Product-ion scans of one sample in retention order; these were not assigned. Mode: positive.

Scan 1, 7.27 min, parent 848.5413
# mz	Height
848.5402	100
846.0567	12
846.5649	12
283.2637	9
133.0857	4
177.1106	3
144.0746	2
424.3564	2
284.2690	2
89.0606	2
845.5376	2
816.0278	1
838.0454	1
166.0889	1

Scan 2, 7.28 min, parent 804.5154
# mz	Height
804.5137	100
802.5397	15
802.0349	13
283.2645	4
133.0870	3
177.1117	3
89.0605	2
243.1522	2
221.1355	2
801.5082	1
284.2661	1
265.1628	1
184.0762	1
793.5295	1

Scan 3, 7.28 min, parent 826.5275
# mz	Height
826.5261	100
824.0497	13
824.5541	12
823.5688	7
283.2619	3
823.5185	3
133.0872	3
177.1149	2
89.0611	2
221.1427	1
377.2205	1
265.1569	1
815.5297	1
419.3285	1

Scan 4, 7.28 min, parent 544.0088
# mz	Height
544.0054	100
89.0601	10
133.0869	9
542.3392	6
541.9971	6
177.1143	5
221.1398	4
541.4111	4
541.3476	4
144.0771	3
155.1004	3
166.0899	3
188.1026	3
232.1308	3

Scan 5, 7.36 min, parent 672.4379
# mz	Height
672.4349	100
283.2634	12
669.9583	10
670.4604	8
133.0869	6
670.5052	5
89.0605	4
177.1119	4
221.1395	4
284.2675	3
243.1512	2
199.1241	2
265.1661	2
155.0991	1

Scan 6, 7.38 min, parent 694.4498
# mz	Height
694.4470	100
691.9693	11
692.4733	8
133.0860	4
691.4955	4
177.1111	3
89.0608	3
283.2620	2
683.9622	2
221.1373	2
691.4428	2
199.1274	1
683.4567	1
243.1484	1

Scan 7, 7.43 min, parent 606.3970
# mz	Height
606.3945	100
604.4178	6
177.1120	5
89.0604	5
133.0861	4
603.4440	4
603.9179	4
595.4058	3
221.1373	3
155.1002	2
595.9077	2
603.3905	2
85.1022	1
283.2643	1

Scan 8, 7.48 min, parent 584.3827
# mz	Height
584.3826	100
581.9067	4
582.4050	3
89.0604	3
177.1139	3
133.0862	3
573.3956	2
199.1250	2
573.8928	2
210.1156	2
155.1000	1
124.0786	1
85.1002	1
188.1047	1

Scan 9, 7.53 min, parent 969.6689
# mz	Height
969.6694	100
965.7183	3
966.7254	1
967.6783	1

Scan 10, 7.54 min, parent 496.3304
# mz	Height
496.3298	100
89.0597	9
133.0848	6
177.1115	4
199.1248	3
221.1371	3
124.0796	3
155.0995	3
493.3297	2
373.2122	2
166.0898	2
85.1031	2
485.8455	1
188.1021	1

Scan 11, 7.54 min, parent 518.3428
# mz	Height
518.3430	100
309.2772	5
89.0604	3
507.3497	3
133.0875	3
395.2278	2
507.8548	2
188.1046	2
166.0894	2
177.1122	2
155.1010	1
515.3796	1
515.8680	1
276.1544	1

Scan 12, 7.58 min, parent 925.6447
# mz	Height
925.6426	100
921.6906	2
923.6253	1
923.5740	1
922.6916	1
923.6890	1
184.0716	1
922.0231	1
89.0575	1
523.3483	1

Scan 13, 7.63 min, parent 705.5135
# mz	Height
705.5112	100
703.4391	2
701.9553	1
702.4563	1
133.0876	1
188.1078	1
89.0599	1
701.4559	1

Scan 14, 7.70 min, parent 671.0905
# mz	Height
671.0878	100
669.1005	18
669.4349	16
89.0607	5
166.0891	5
177.1099	4
188.1037	4
133.0856	4
663.7499	3
199.1259	2
663.4199	2
667.4997	2
144.0773	2
377.2099	2

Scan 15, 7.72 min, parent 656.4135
# mz	Height
656.4117	100
654.4246	13
654.7615	8
133.0869	6
177.1138	5
89.0600	5
117.0939	4
232.1303	4
141.1627	3
188.1030	3
421.2430	3
166.0905	3
649.0782	2
265.1464	2

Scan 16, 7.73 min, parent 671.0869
# mz	Height
671.0879	100
669.4361	21
177.1124	7
669.1030	6
133.0849	6
358.2693	4
663.4232	4
166.0939	4
89.0587	3
175.0976	3
221.1390	3
656.4390	3
651.4378	2
669.1643	2

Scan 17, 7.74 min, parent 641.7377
# mz	Height
641.7382	100
639.7511	12
640.0860	9
188.1020	5
133.0874	4
89.0592	4
634.4091	4
177.1124	4
210.1178	3
639.4553	3
166.0896	2
639.5101	2
144.0777	2
333.1895	2

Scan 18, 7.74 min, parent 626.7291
# mz	Height
626.7258	100
625.0766	9
133.0868	7
89.0606	5
177.1138	5
166.0917	4
623.0322	4
624.0303	4
188.1040	3
144.0765	3
619.3994	2
210.1138	2
619.7337	2
232.1292	1

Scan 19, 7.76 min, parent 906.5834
# mz	Height
906.5809	100
904.6025	11
904.1053	9
177.1098	2
133.0852	2
221.1477	2
903.5580	1
89.0593	1
903.6394	1
87.0471	1
895.5801	1
443.3494	1
873.5823	1
311.2963	1

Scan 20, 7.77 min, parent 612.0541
# mz	Height
612.0514	100
133.0862	8
177.1133	5
188.1049	5
610.3968	4
89.0586	4
232.1313	4
210.1167	4
604.7227	3
124.0794	2
166.0911	2
605.0553	2
254.1447	2
358.2689	2

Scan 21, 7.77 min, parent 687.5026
# mz	Height
687.5018	100
685.4361	3
685.7627	3
685.4756	2
117.0903	1
243.1426	1
121.1010	1

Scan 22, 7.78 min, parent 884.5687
# mz	Height
884.5685	100
880.6068	15
882.5970	11
882.0901	9
881.6053	7
89.0595	3
177.1138	2
133.0874	1
221.1391	1
851.5657	1
879.6157	1
117.0920	1
333.1960	1
131.0709	1

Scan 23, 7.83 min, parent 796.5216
# mz	Height
796.5157	100
792.5540	21
794.5471	10
793.5551	10
794.0378	8
133.0860	6
89.0607	5
177.1128	4
221.1373	2
265.1628	2
243.1503	1
87.0456	1
341.3410	1
155.1004	1

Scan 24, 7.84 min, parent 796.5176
# mz	Height
796.5159	100
792.5544	22
794.0385	15
794.5421	14
793.5568	10
133.0857	3
89.0609	2
177.1137	2
221.1399	2
265.1642	2
199.1254	1
341.3426	1
243.1512	1
786.0301	1

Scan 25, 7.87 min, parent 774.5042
# mz	Height
774.5035	100
772.0259	14
772.5276	13
133.0851	3
177.1124	3
89.0599	3
221.1394	2
741.4998	2
265.1656	2
763.5126	1
243.1538	1
199.1264	1
312.2989	1
764.0146	1

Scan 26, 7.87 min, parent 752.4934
# mz	Height
752.4893	100
748.5262	22
749.5285	14
750.5146	11
750.0131	9
133.0860	4
89.0603	4
177.1124	4
221.1390	3
265.1641	1
741.5003	1
199.1245	1
243.1493	1
341.3379	1

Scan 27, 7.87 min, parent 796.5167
# mz	Height
796.5151	100
792.5540	25
793.5553	13
794.5408	10
794.0390	8
89.0606	2
133.0865	2
221.1374	2
177.1124	2
764.0101	1
764.5131	1
144.0793	1
265.1624	1
763.5209	1

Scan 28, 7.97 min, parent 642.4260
# mz	Height
642.4241	100
639.9464	9
640.4483	7
133.0873	5
177.1127	5
89.0599	3
221.1386	3
631.4351	2
199.1255	2
631.9359	2
243.1515	2
155.0994	1
265.1649	1
632.4370	1

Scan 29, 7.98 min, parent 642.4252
# mz	Height
642.4234	100
639.9468	5
640.4464	5
133.0854	4
177.1118	4
89.0604	3
221.1386	2
631.4338	2
265.1652	2
199.1251	1
631.9348	1
155.0993	1
243.1501	1
188.1048	1

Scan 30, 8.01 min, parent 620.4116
# mz	Height
620.4109	100
617.9335	5
618.4346	4
133.0861	3
89.0604	3
177.1120	3
540.0054	2
609.4203	2
609.9229	1
617.4501	1
221.1384	1
199.1262	1
558.0155	1
587.4026	1
